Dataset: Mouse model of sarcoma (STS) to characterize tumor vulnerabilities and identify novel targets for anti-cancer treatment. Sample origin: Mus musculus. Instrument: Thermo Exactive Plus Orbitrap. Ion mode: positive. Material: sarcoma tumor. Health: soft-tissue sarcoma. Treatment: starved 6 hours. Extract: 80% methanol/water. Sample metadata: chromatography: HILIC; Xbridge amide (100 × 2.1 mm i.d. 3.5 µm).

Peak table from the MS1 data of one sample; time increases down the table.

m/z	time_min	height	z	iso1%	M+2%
87.063	4.20	1.5e5	-	-	-
795.573	4.20	1.1e5	-	-	-
782.598	4.20	8.1e4	-	-	-
209.105	4.20	7.0e4	-	-	-
152.022	4.20	5.2e4	-	-	-
191.085	4.20	4.8e4	-	-	-
840.550	4.20	3.1e4	1	57	-
87.174	4.20	2.9e4	-	-	-
92.509	4.20	2.8e4	-	-	-
816.590	4.20	2.2e4	-	-	-
120.966	4.20	2.2e4	-	-	-
89.729	4.22	4.8e5	-	-	-
89.616	4.22	2.1e5	-	-	-
130.086	4.22	1.5e5	-	-	-
219.174	4.22	9.8e4	1	13	-
264.232	4.22	6.5e4	-	-	-
96.922	4.22	3.8e4	-	-	-
560.406	4.22	3.4e4	-	-	-
228.122	4.22	3.3e4	-	-	-
184.170	4.24	3.9e4	-	-	-
114.053	4.24	3.7e4	-	-	-
339.141	4.24	2.6e4	-	-	-
114.076	4.24	2.5e4	-	-	-
74.097	4.26	1.7e5	-	-	-
332.243	4.26	1.6e5	1	20	-
269.108	4.26	1.1e5	-	-	-
371.168	4.26	9.4e4	1	14	-
822.601	4.26	3.9e4	-	-	-
114.080	4.26	3.3e4	-	-	-
231.145	4.28	2.4e4	-	-	-
115.063	4.30	2.6e5	-	-	-
130.086	4.30	2.2e5	1	8	-
153.041	4.32	2.8e5	-	-	-
794.569	4.32	2.3e5	-	-	-
806.669	4.32	6.8e4	-	-	-
796.580	4.32	3.4e4	1	16	-
764.558	4.32	3.3e4	-	-	-
336.568	4.32	2.8e4	3	59	-
201.892	4.32	2.8e4	-	-	-
633.395	4.32	2.2e4	-	-	-
